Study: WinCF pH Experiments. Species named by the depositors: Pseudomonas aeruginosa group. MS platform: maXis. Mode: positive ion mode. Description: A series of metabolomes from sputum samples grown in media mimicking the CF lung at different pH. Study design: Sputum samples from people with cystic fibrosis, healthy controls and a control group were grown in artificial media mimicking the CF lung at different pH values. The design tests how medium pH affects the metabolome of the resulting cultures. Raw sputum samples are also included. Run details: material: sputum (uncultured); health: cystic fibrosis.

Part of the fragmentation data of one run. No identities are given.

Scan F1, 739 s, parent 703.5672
104.1080|5
113.9709|4
117.0901|4
123.1216|5
133.1045|4
135.1165|4
140.9120|5
146.1292|4
166.0560|5
167.1412|4
184.0723|100
185.0726|6
261.2546|4
265.2491|12
279.2674|4
282.2519|4
313.2708|8
339.2879|51
340.2917|11
340.3694|5
364.2546|10
399.2472|5
466.5309|11
511.5662|4
522.6061|5
563.5260|4
643.5139|4
703.5630|4

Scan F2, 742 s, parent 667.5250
118.0731|17
121.0638|15
131.0807|17
161.1065|17
162.0970|14
219.1749|15
251.1223|17
254.2853|14
258.2757|15
260.2440|14
264.2671|15
282.2790|15
311.3098|14
327.2337|15
341.3130|17
454.4893|15
466.5245|30
467.5334|26
470.1789|16
482.5563|15
508.5521|16
510.5457|16
550.5944|17
551.4436|14
629.5453|14
648.8326|15
663.7706|18
667.5258|100

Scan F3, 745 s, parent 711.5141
108.0551|14
114.0899|13
126.8372|13
127.1507|13
202.1253|13
206.1011|12
208.1092|12
208.1551|14
269.2252|13
322.2806|18
327.2275|21
337.2727|12
338.2828|12
399.2161|13
453.3713|12
467.5373|20
473.3134|12
493.3535|12
510.5631|13
530.5514|14
590.1331|13
642.3729|14
643.5242|100
644.5253|55
644.6673|14
655.4724|22
679.4747|13
709.6150|21

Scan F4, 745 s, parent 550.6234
109.1218|11
125.0815|8
198.2218|9
212.2416|8
228.2303|8
254.2827|21
256.2677|10
266.9859|9
268.3026|14
270.3148|21
282.3191|8
284.2998|12
296.3293|15
349.3434|10
465.5283|9
466.5224|12
482.5266|12
486.1874|9
492.5472|37
508.5445|100
509.5504|40
510.5502|27
511.5571|8
512.5257|8
512.5932|8
534.5565|15
548.5870|14
550.6263|60

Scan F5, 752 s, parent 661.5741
124.0882|18
125.0725|10
125.0908|8
131.0697|6
133.0845|6
135.1147|7
141.0732|7
146.1083|7
150.1021|7
154.1028|10
157.0125|8
168.1123|6
193.1093|7
194.1105|7
209.1176|6
221.2168|9
249.1331|7
254.2766|8
269.0304|7
282.2866|6
328.3190|7
352.1962|7
409.2928|19
410.2987|10
449.7780|7
466.5270|9
538.5820|10
661.5743|100

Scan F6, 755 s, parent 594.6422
117.0923|20
137.1318|22
184.0683|22
227.2624|22
254.2833|100
255.2845|29
268.2997|60
270.3050|33
275.7050|18
282.3128|100
283.2340|17
283.3143|41
310.3048|26
464.5128|17
475.3044|20
492.5422|55
494.5639|23
506.5582|18
510.5534|23
520.5801|22
524.5654|20
536.5688|29
536.6031|21
538.5962|25
539.5977|23
577.6062|20
578.6204|25
592.6574|17

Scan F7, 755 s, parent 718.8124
98.0575|13
98.9175|14
165.1608|12
167.1079|14
177.9312|13
184.0719|100
185.0697|14
207.1222|12
209.1024|15
313.2661|12
313.2978|17
367.2897|18
394.1917|14
466.5289|24
467.5362|20
468.5361|13
480.5483|23
481.5478|15
509.5505|12
515.5583|13
522.5960|12
561.5012|17
576.4554|12
591.7416|12
599.5328|14
661.5831|25
716.7939|25
718.8078|58

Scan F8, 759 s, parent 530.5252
133.1002|16
135.1167|17
139.1012|16
194.0435|14
205.1890|19
207.0353|16
222.1840|13
226.2498|16
263.0831|19
266.2817|14
268.2900|17
287.3109|14
294.2765|13
303.1295|17
321.3322|16
349.2361|18
376.4320|14
388.1496|16
396.1441|13
436.4875|16
486.4462|19
512.5168|16
522.1514|15
527.3834|14
527.6116|13
528.5499|100
528.9183|18
530.5232|81

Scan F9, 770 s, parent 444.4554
132.1641|6
138.0999|5
153.0605|5
163.1112|4
213.1116|6
241.1686|5
248.1579|4
250.1849|6
284.0858|5
289.2519|4
296.1314|4
306.1761|6
315.1873|4
321.1224|4
329.2159|6
348.3824|5
352.0614|5
355.2088|4
368.3848|4
374.8683|6
382.1775|4
388.0757|5
412.1119|5
416.0759|5
426.2250|4
431.9649|5
442.3340|4
444.4542|100

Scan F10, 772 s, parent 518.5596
124.0854|13
139.0990|13
146.0983|13
151.1018|13
163.1466|16
192.1102|11
197.1014|13
204.0858|12
252.2318|13
256.2609|11
260.2860|13
267.1096|12
270.3145|26
326.3295|14
387.9971|15
392.1506|11
412.4788|12
458.4904|11
471.1669|13
473.3181|16
474.7506|12
498.4665|14
504.5552|14
515.5205|12
515.5728|13
516.3745|15
516.5145|13
518.5640|100

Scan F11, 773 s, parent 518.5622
94.8949|12
110.1021|13
124.0898|12
178.0613|14
199.0680|14
237.1108|13
240.2370|16
252.2892|12
256.2562|12
268.1631|14
270.3144|56
286.3145|14
290.1379|13
299.7921|14
313.0590|12
357.7379|17
360.1670|14
377.7290|13
425.2729|17
447.3687|14
475.3396|14
475.8555|13
484.7029|14
503.5161|12
509.4211|12
516.2362|13
516.5289|19
518.5617|100

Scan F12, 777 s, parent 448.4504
91.0487|7
124.0925|8
132.1025|9
132.9905|8
133.0638|11
150.1020|9
151.0752|8
154.0755|7
165.1189|9
166.1310|7
198.2084|6
245.1083|7
246.1675|8
253.1620|7
258.9925|8
268.3004|9
273.2098|7
311.1388|8
333.1956|7
341.1230|9
354.9769|8
375.1305|7
388.1700|8
401.4045|7
445.4673|10
446.3240|7
446.4565|12
448.4520|100

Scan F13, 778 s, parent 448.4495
111.1137|7
123.1195|7
149.0852|7
151.1117|11
163.0955|8
178.1168|8
184.9809|6
193.1720|9
239.0520|9
239.2180|6
248.2450|6
267.1318|8
276.1210|9
277.1889|8
285.7325|7
331.2054|6
349.2613|7
357.2037|5
379.9725|6
384.1804|5
393.1228|6
405.1714|7
421.4523|7
445.3355|6
445.4026|12
445.4470|7
446.4635|17
448.4494|100

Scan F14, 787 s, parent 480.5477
97.1006|3
149.1312|6
150.1329|6
163.1461|5
175.0526|3
209.0993|3
219.2099|3
220.9526|3
227.1920|3
238.8182|3
242.2853|4
245.2317|5
254.2784|13
258.2759|9
270.3184|5
282.3087|5
308.3041|3
309.3063|3
332.9038|3
337.2740|11
338.2718|5
339.2839|25
340.3022|3
347.1023|4
365.0907|3
381.2402|3
418.7467|4
480.5467|100

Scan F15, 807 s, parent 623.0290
104.1051|24
115.0879|31
129.0993|23
147.0633|22
215.1328|21
233.1090|22
253.1709|37
301.9609|25
333.9464|24
353.9582|51
371.9104|27
384.0875|20
392.8830|26
409.9352|21
422.2450|23
435.8358|22
439.8163|25
446.9232|29
477.8262|21
478.1956|29
479.8073|31
483.9156|23
493.8307|22
497.2112|22
529.0830|20
540.0129|24
558.0159|28
623.0322|100
